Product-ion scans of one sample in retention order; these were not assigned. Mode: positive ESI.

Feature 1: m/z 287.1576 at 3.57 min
#m/z  rel_int (%)
70.0713  5
84.0860  6
92.0538  22
97.0693  6
105.0747  6
108.0496  43
110.0746  13
119.0922  5
120.0858  9
121.0679  7
128.0676  6
129.0750  5
130.0186  5
130.0698  10
131.0905  6
137.0645  5
145.1053  9
146.0615  5
147.0480  5
147.1206  6
156.0153  38
156.0766  7
157.0198  8
158.0636  23
159.0934  6
161.1359  5
171.1202  6
175.1177  9
177.0940  5
213.1125  5
215.1287  100
216.1314  10
239.1556  6
243.1494  5
285.1118  6
285.1631  12

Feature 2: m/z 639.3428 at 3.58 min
#m/z  rel_int (%)
116.0748  33
120.0851  23
187.1482  13
200.0956  14
215.1426  11
218.1060  27
236.1164  28
249.1267  9
251.1425  21
261.1263  9
263.1423  100
264.1454  18
265.1575  38
269.1530  16
279.1372  32
293.1526  34
295.1683  67
296.1714  12
297.1475  16
313.1788  64
314.1821  11
323.1631  50
324.1663  10
331.1894  47
332.1925  8
341.1741  35
349.2002  14
359.1842  22
377.1947  9
426.2049  11
440.2203  24
470.2311  27
488.2414  12
555.2832  15
585.2938  17
621.3149  10

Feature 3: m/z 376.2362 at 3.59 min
#m/z  rel_int (%)
70.0707  30
84.0851  6
86.1008  39
93.0729  5
95.0899  4
105.0746  5
107.0531  4
109.1046  7
110.0766  6
116.0749  24
118.0701  4
119.0891  5
120.0848  47
121.0902  7
130.0908  7
132.1055  4
135.1207  6
147.1182  8
158.0635  5
159.0961  4
163.0763  4
166.0896  8
169.1356  4
175.1190  6
183.1543  21
187.1480  17
211.1473  6
215.1415  5
216.1239  6
217.1385  6
230.1414  7
233.1637  7
263.1421  100
264.1460  20
331.1678  6
360.1152  4

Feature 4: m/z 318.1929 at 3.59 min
#m/z  rel_int (%)
84.0854  3
86.1015  3
115.0581  2
120.0850  5
130.0691  13
130.0896  2
132.0849  35
133.0861  3
136.0667  3
141.1074  3
142.0694  8
143.0762  2
144.0845  28
145.0904  4
146.0643  3
158.1205  3
159.0958  100
160.0988  11
170.0635  17
171.0679  2
228.0498  2
270.2090  2
301.1571  5

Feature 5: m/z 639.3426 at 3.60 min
#m/z  rel_int (%)
116.0749  34
120.0851  24
187.1476  13
200.0952  13
215.1426  11
218.1058  27
221.1317  9
236.1163  42
249.1270  9
251.1421  20
261.1267  8
263.1424  100
264.1456  17
265.1577  39
269.1528  16
279.1372  31
293.1528  33
295.1681  63
296.1714  12
297.1476  17
313.1790  60
314.1818  11
323.1628  47
324.1665  9
331.1892  45
341.1737  33
349.1998  22
359.1844  21
377.1946  13
426.2047  9
440.2202  22
470.2314  24
488.2423  10
555.2833  14
585.2936  16
621.3152  9

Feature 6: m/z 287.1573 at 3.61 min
#m/z  rel_int (%)
91.0600  2
92.0549  6
105.0732  2
107.0920  2
108.0494  6
110.0759  2
120.0863  3
130.0696  3
143.0897  2
145.1024  2
156.0139  4
157.0880  2
158.0636  6
215.1287  100
216.1313  8
239.1579  3
285.1639  4

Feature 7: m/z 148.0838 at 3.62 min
#m/z  rel_int (%)
77.0439  4
79.0582  5
91.0600  16
94.0707  21
95.0541  9
103.0581  45
104.0554  6
105.0497  16
106.0694  100
107.0734  7
117.0616  11
118.0684  15
119.0757  5
120.0847  15
130.0468  6
130.0699  63

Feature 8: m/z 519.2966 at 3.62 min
#m/z  rel_int (%)
86.1012  18
100.0806  8
110.0754  4
116.0751  72
117.0771  5
118.0902  58
120.0850  67
121.0876  5
136.0820  5
147.1173  4
159.0944  6
173.1332  10
183.1530  9
201.1269  5
205.0541  7
206.1206  12
211.1474  100
212.1505  16
229.1585  41
230.1607  7
231.1739  70
232.1768  8
233.1693  5
239.1423  49
240.1450  8
257.1523  23
258.1540  4
259.1679  33
260.1709  5
263.1421  86
264.1458  16
267.1723  5
386.2104  8
406.2378  11
425.2435  6
437.3016  4

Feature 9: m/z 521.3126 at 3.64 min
#m/z  rel_int (%)
70.0713  3
86.1013  11
100.0802  11
116.0750  49
117.0778  3
118.0906  89
119.0938  6
120.0850  43
121.0888  5
128.0745  5
136.0796  3
159.0970  3
173.1332  3
183.1523  6
197.1324  2
206.1208  5
211.1477  45
212.1504  7
229.1579  23
230.1601  3
231.1738  100
232.1768  15
233.1690  6
239.1425  22
240.1463  4
241.1579  5
257.1532  9
259.1687  38
260.1742  8
261.1645  4
263.1425  69
264.1459  10
386.2072  3
406.2372  15
407.2401  5
437.3055  3

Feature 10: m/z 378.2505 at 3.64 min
#m/z  rel_int (%)
70.0707  21
72.0856  10
86.1013  56
93.0750  5
105.0721  5
107.0898  6
109.1070  8
110.0754  8
120.0850  100
121.0899  8
126.0245  9
131.0896  5
133.1046  7
145.1052  9
147.1197  7
166.0912  8
169.1065  5
170.0645  5
172.1181  11
173.1036  5
176.1110  10
183.1529  6
185.1692  36
187.1167  7
187.1481  11
193.1264  11
217.1381  17
229.1591  12
233.1659  12
263.1419  47
264.1505  7
265.1603  5
279.1745  6
303.1423  6
304.1482  7
376.1689  7

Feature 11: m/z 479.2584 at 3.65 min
#m/z  rel_int (%)
86.1017  5
101.0755  4
116.0751  33
120.0853  41
121.0869  3
126.0262  5
142.1263  4
143.1221  3
147.1206  4
175.1165  4
187.1480  100
188.1512  10
193.1263  5
215.1427  30
216.1452  3
221.1309  2
263.1426  38
264.1451  6
354.2306  10
362.2111  2

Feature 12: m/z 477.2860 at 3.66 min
#m/z  rel_int (%)
86.1013  6
101.0758  4
116.0749  32
117.0790  2
120.0849  40
121.0887  4
126.0261  2
142.1267  5
143.1233  2
187.1480  100
188.1511  13
215.1427  27
216.1456  4
263.1425  30
264.1457  5
354.2311  3

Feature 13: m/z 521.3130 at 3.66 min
#m/z  rel_int (%)
70.0696  5
86.1017  9
98.0649  4
100.0803  12
116.0747  45
118.0904  95
119.0942  9
120.0850  40
121.0893  5
128.0747  5
136.0796  3
145.1012  4
159.0949  3
169.1364  6
183.1542  3
197.1313  9
211.1473  37
212.1515  4
213.1623  3
229.1579  34
230.1613  2
231.1735  100
232.1771  15
233.1703  7
239.1425  19
240.1467  3
241.1567  4
257.1538  8
259.1687  42
260.1727  6
261.1653  4
263.1424  50
264.1449  8
386.2097  3
406.2354  13
407.2400  3

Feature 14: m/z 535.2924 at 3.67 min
#m/z  rel_int (%)
86.0649  5
86.1013  15
112.0803  8
116.0750  47
117.0783  3
120.0852  50
121.0879  3
130.0900  11
132.0695  59
133.0723  3
159.0826  3
225.1631  43
226.1660  4
227.1424  5
243.1743  10
244.1749  2
245.1529  100
246.1570  14
253.1580  24
254.1607  4
263.1422  77
264.1453  11
271.1674  5
273.1472  39
274.1506  6
400.2264  4
420.2179  3
533.2581  2

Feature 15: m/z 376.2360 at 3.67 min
#m/z  rel_int (%)
70.0705  38
84.0847  4
86.1016  31
93.0746  3
95.0893  4
110.0740  6
111.0854  3
119.0920  3
120.0850  82
121.0714  3
121.0884  9
131.0879  4
137.0275  4
146.0634  5
149.0645  15
166.0904  9
172.1207  4
180.1028  3
183.1551  12
185.1715  7
187.1524  3
211.1467  8
216.1221  3
217.1368  16
219.1527  3
229.1578  20
230.1578  4
233.1680  4
245.1357  4
263.1422  100
264.1463  12
279.1722  8
303.1438  22
304.1488  5
313.1095  7
314.0664  3

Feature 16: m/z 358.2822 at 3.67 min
#m/z  rel_int (%)
86.1012  100
93.0753  8
107.0539  10
109.1049  10
110.0755  24
116.0757  11
119.0900  12
123.0480  26
130.0691  10
132.1065  12
133.1053  15
137.0647  8
143.0918  9
145.1054  9
147.1226  16
151.1162  11
156.0838  12
157.1061  8
165.1321  11
175.1166  9
177.0580  11
187.1438  8
191.0764  12
197.1016  8
199.1838  40
211.0802  12
215.1412  9
219.0680  17
221.1331  9
245.1889  12
253.0908  10
271.0965  17
287.1553  8
289.1661  16
313.1128  30
356.2122  8

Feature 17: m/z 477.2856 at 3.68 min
#m/z  rel_int (%)
86.1011  6
101.0758  4
116.0747  33
117.0784  2
120.0849  43
121.0884  4
142.1262  4
143.1220  3
187.1476  100
188.1504  13
215.1425  28
216.1467  3
263.1420  31
264.1454  6

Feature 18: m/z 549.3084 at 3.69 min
#m/z  rel_int (%)
86.1013  6
100.0801  14
116.0747  27
117.0778  2
120.0849  22
146.0851  100
147.0882  7
156.0711  3
166.0540  4
213.1631  4
239.1790  12
241.1582  6
257.1886  2
259.1684  70
260.1712  12
263.1420  50
264.1451  9
267.1743  6
287.1633  36
288.1658  6
434.2310  6

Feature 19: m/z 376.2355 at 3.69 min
#m/z  rel_int (%)
70.0706  33
72.0863  7
86.1010  35
93.0750  6
98.0651  6
109.1053  6
110.0762  13
120.0854  79
121.0875  11
137.0667  4
143.1215  5
145.1063  5
159.0941  6
166.0903  11
171.1181  4
172.1200  9
180.1028  5
183.1523  9
185.1684  14
187.1163  4
188.0732  4
191.0712  4
210.1303  5
217.1377  14
219.1507  8
229.1575  18
233.1691  5
253.0856  4
263.1426  100
264.1453  21
269.0839  6
271.1012  10
279.1755  7
303.1457  8
313.1097  11
329.1048  4

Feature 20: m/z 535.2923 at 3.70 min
#m/z  rel_int (%)
70.0700  3
86.0651  7
86.1010  16
110.0760  3
112.0798  11
116.0750  57
117.0798  3
120.0849  53
121.0872  6
130.0904  15
132.0697  61
133.0724  4
136.0795  5
156.0808  3
159.0824  4
167.0720  3
180.1064  3
225.1629  54
226.1667  6
227.1413  6
243.1736  17
245.1525  100
246.1555  15
253.1578  28
254.1612  6
263.1421  83
264.1453  12
271.1688  6
273.1472  39
274.1507  4
357.1365  3
375.1461  5
400.2263  4
420.2144  3
533.2610  15
535.2850  3

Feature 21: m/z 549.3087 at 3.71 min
#m/z  rel_int (%)
86.1012  6
100.0802  13
116.0748  29
120.0846  23
121.0886  2
144.1061  3
146.0850  100
147.0885  7
156.0712  2
166.0539  2
213.1633  3
239.1784  17
240.1809  3
241.1570  5
257.1885  2
259.1682  70
260.1712  10
263.1420  40
264.1448  8
267.1734  7
269.1528  2
287.1633  31
288.1654  5
434.2306  4

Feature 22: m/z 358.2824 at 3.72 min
#m/z  rel_int (%)
84.0856  3
86.1012  100
87.1044  5
93.0744  3
95.0903  4
96.0458  3
105.0736  7
107.0899  5
109.1051  3
110.0760  11
116.0752  4
120.0858  8
123.0477  3
130.0897  8
132.1074  7
133.1039  5
135.0852  4
135.1211  3
137.0661  7
137.0970  4
144.0884  3
145.1050  3
147.1199  8
151.1145  5
163.0803  3
163.1267  5
199.1529  3
199.1843  43
200.1894  4
204.0647  4
216.1453  4
227.1796  4
239.0772  3
245.1902  17
253.0896  6
356.1985  3

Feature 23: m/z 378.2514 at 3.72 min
#m/z  rel_int (%)
70.0715  15
72.0863  22
86.1013  50
93.0755  5
105.0746  5
107.0890  8
120.0844  100
121.0684  4
121.0887  5
121.1070  8
123.1214  7
125.1001  5
131.0922  5
133.1022  6
145.1041  4
147.1222  9
149.0648  11
149.1362  5
159.0984  6
166.0898  20
167.0741  4
170.0655  5
172.1208  8
180.1040  7
183.1525  9
185.1682  47
186.1734  6
187.1483  7
213.1654  10
217.1384  7
219.1530  13
229.1582  23
263.1424  31
264.1440  10
279.1732  15
376.2149  4

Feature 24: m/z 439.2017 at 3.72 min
#m/z  rel_int (%)
70.0716  30
72.0866  18
86.1009  43
110.0753  17
120.0485  14
120.0856  36
136.0795  56
137.0634  100
156.0795  17
159.0979  14
169.1368  23
183.1524  41
185.1706  17
197.1316  18
201.0593  55
202.0620  12
203.0748  14
204.1050  13
206.1223  21
211.1467  28
213.1640  13
229.1588  67
244.0627  12
249.1656  13
256.0647  23
263.0727  14
265.0872  17
292.0753  13
323.0914  37
325.1075  20
351.0900  12
367.0848  14
380.1114  14
422.1611  76
423.1651  20
437.2465  12

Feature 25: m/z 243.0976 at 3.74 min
#m/z  rel_int (%)
103.0592  5
118.0692  6
130.0694  11
145.0799  18
146.0826  2
157.0702  5
170.0750  27
171.0782  3
172.0907  100
173.0933  10
182.0746  2
190.0993  3
197.0856  3
198.0697  81
199.0724  9
200.0848  11
216.0799  75
217.0827  6

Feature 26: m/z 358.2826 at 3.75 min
#m/z  rel_int (%)
69.0756  5
70.0717  5
84.0858  5
85.0335  6
86.1011  100
91.0582  5
93.0744  8
105.0739  9
107.0910  5
109.0676  5
109.1040  5
110.0744  6
119.0862  5
120.0858  14
121.1053  10
130.0904  9
131.0555  5
132.1064  8
133.1060  5
137.0999  5
138.0594  5
146.0632  5
147.1213  14
151.1154  6
152.0771  11
155.0845  5
156.0797  5
157.0788  5
173.1367  6
187.1514  8
199.1842  32
243.0918  5
244.1603  7
245.1908  14
256.1118  5
323.0539  7

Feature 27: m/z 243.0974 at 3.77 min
#m/z  rel_int (%)
103.0585  5
118.0695  5
130.0690  12
145.0802  23
157.0685  5
170.0749  27
171.0780  3
172.0908  100
173.0934  8
182.0753  2
190.1013  5
197.0851  3
198.0697  88
199.0735  8
200.0850  13
216.0802  68
217.0829  6

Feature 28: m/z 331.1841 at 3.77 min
#m/z  rel_int (%)
107.0887  2
109.0712  3
109.1046  2
119.0887  2
120.0856  2
137.0643  2
137.1011  5
143.0906  2
145.1061  3
147.1181  2
149.1010  2
155.0896  3
157.1012  3
159.1213  3
169.1030  3
171.1178  2
209.1358  2
211.1539  2
213.1631  2
223.1528  2
225.0959  2
231.1420  3
241.1989  3
251.1801  4
259.1548  100
259.2055  2
260.1566  9
269.1925  9
273.1665  3
287.2014  5

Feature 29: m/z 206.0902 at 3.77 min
#m/z  rel_int (%)
118.0699  5
128.0537  34
129.0559  2
132.0483  12
146.0643  100
147.0673  7

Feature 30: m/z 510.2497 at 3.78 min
#m/z  rel_int (%)
86.1008  4
110.0762  5
115.0903  5
120.0848  4
143.0871  6
148.0087  7
157.9922  21
174.0235  8
180.1082  4
184.0776  5
188.0389  30
202.0169  4
215.1290  29
216.1323  5
240.0740  6
255.1599  5
260.0591  42
261.0629  5
273.1707  47
274.1733  8
281.1749  6
313.2022  6
318.1008  15
331.2104  36
332.2149  8
336.1116  4
357.2274  100
358.2314  23
376.1416  27
377.1509  4
394.1527  7
434.1859  25
435.1862  6
452.1918  5
492.2273  6
508.2184  4

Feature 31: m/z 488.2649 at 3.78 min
#m/z  rel_int (%)
84.0853  2
86.1016  6
108.0158  25
116.0757  3
120.0843  4
126.0263  8
145.0663  3
152.0061  2
152.0419  28
166.0568  28
167.0607  2
180.0360  31
181.0388  3
182.0339  2
198.0447  2
200.1426  2
238.0775  100
239.0811  10
240.0729  4
243.0923  7
263.1423  4
296.1188  2

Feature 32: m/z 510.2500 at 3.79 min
#m/z  rel_int (%)
86.1014  9
110.0769  4
120.0849  7
136.0825  4
143.0862  4
148.0080  8
157.9912  21
174.0234  7
180.1059  5
184.0757  6
188.0387  26
202.0172  3
209.1365  3
215.1291  34
240.0750  6
255.1592  8
260.0589  51
261.0620  5
273.1694  50
274.1727  8
281.1760  7
313.2021  7
318.0989  14
331.2112  42
332.2148  5
336.1088  4
357.2268  100
358.2290  22
376.1412  28
377.1446  6
394.1551  5
434.1830  26
435.1907  6
452.1948  5
492.2235  6
508.2178  3

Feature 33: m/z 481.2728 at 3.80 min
#m/z  rel_int (%)
85.0335  30
86.1012  21
110.0757  16
120.0844  20
126.0252  42
136.0795  7
137.0638  8
144.1067  15
147.1208  7
148.0800  24
149.1355  18
156.0815  12
159.0945  9
162.1167  7
167.1464  16
169.1373  6
176.1101  6
180.1057  24
181.1370  20
187.1476  20
213.1518  7
215.1437  7
221.1314  15
225.1636  36
231.1635  32
253.1558  8
269.1804  17
297.1718  11
302.1429  17
315.1826  8
320.1567  16
355.2630  17
356.1971  7
356.2451  100
357.2464  23
436.2802  7

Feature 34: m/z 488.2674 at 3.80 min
#m/z  rel_int (%)
86.1011  11
108.0158  28
110.0744  4
120.0846  9
126.0264  12
132.0838  4
145.0627  7
147.1173  3
152.0410  29
156.0817  5
159.0825  3
166.0559  25
169.1002  3
171.1182  4
174.1519  4
180.0364  36
181.0411  4
196.1501  4
197.1309  5
198.0473  7
199.1510  4
200.1416  4
206.1201  5
214.1580  8
215.1462  3
238.0780  100
239.0815  13
240.0763  6
242.1517  4
243.1362  5
263.1413  10
279.1766  5
339.2272  4
343.1689  3
485.3035  5
486.3092  4

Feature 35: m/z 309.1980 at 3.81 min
#m/z  rel_int (%)
83.0902  8
86.0992  8
91.0579  7
93.0495  9
93.0741  8
95.0656  9
95.0907  7
103.0596  12
105.0746  10
107.0537  7
107.0895  9
110.0747  100
119.0879  12
120.0851  53
121.0698  8
122.0992  8
126.0950  15
130.0685  7
131.0510  7
131.0739  7
138.0708  7
138.0980  9
145.1007  7
147.1215  11
149.0994  11
159.1234  8
164.1210  18
166.0636  18
166.0925  17
173.1354  8
178.1386  12
209.1414  17
220.1113  15
223.1565  14
237.1360  22
253.1989  7

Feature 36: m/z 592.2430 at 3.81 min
#m/z  rel_int (%)
86.0993  4
116.0742  7
120.0840  11
126.0262  13
136.0789  5
166.0910  6
173.0994  4
177.0588  6
180.1065  6
183.1213  4
199.1474  4
208.0679  6
209.1359  100
210.1387  18
215.1433  6
221.1330  4
223.1534  7
227.1472  13
229.1606  5
263.1428  11
275.1836  6
279.1750  4
283.1655  7
293.1928  6
315.2102  11
333.2234  64
334.2266  17
351.2350  38
352.2380  13
386.0823  8
458.2371  22
462.2674  8
476.2484  64
477.2520  20
478.2512  7
494.2584  8

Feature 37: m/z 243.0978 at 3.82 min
#m/z  rel_int (%)
91.0592  3
103.0594  5
105.0749  4
107.0529  3
110.0733  6
118.0690  8
119.0904  5
130.0696  6
131.0848  4
135.1211  5
145.0798  16
145.1069  3
157.0697  4
161.1015  4
170.0745  20
172.0905  100
173.0943  11
182.0759  4
190.1011  5
197.0845  4
198.0694  79
199.0712  9
200.0832  16
216.0806  72
217.0803  9

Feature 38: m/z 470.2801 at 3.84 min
#m/z  rel_int (%)
84.0857  8
86.1017  24
107.0541  18
110.0763  11
116.0738  11
120.0847  16
136.0775  7
156.0799  11
157.1377  18
159.0933  12
164.0750  8
165.0968  10
182.0836  9
183.1178  10
184.0770  30
200.1444  31
201.1263  8
203.1497  8
205.1338  7
206.1206  100
207.1242  20
211.1465  7
217.1366  8
228.1368  11
229.1592  7
255.1120  7
304.2049  23
305.2041  15
322.2149  66
323.2205  16
329.1465  11
345.1464  20
347.1550  18
365.1661  10
422.3040  11
468.3084  42

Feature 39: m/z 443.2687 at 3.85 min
#m/z  rel_int (%)
107.0535  16
130.1264  24
131.1298  2
149.0635  5
206.1209  100
207.1241  13
277.1947  9
278.1782  21
279.1814  5
295.2046  38
296.2078  7

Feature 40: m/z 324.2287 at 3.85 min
#m/z  rel_int (%)
79.0602  8
81.0761  8
83.0543  5
86.1012  31
91.0590  29
93.0744  16
95.0523  6
95.0901  6
105.0747  59
106.0762  6
107.0531  9
107.0886  9
109.0693  22
110.0757  7
117.0740  6
119.0892  25
120.0860  8
121.1052  11
129.0748  15
131.0893  54
132.1060  17
133.0687  9
133.1051  100
134.1095  9
142.0800  7
147.0852  6
147.1214  47
149.1001  50
151.0804  18
151.1157  28
157.1057  11
162.0588  7
163.0637  7
175.1156  38
193.1259  32
258.1328  5

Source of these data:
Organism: Mus musculus
Acquired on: impact
Preparation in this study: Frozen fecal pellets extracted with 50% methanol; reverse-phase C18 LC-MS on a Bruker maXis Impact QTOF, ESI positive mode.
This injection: health: healthy; method: LC-MS C18 positive ESI, maXis Impact; extract: 50% methanol; treatment: uninfected control; infection phase: post; latitude and longitude as deposited: 32.84 N, 117.26 W; time: day 3 post-infection; material: feces
Repository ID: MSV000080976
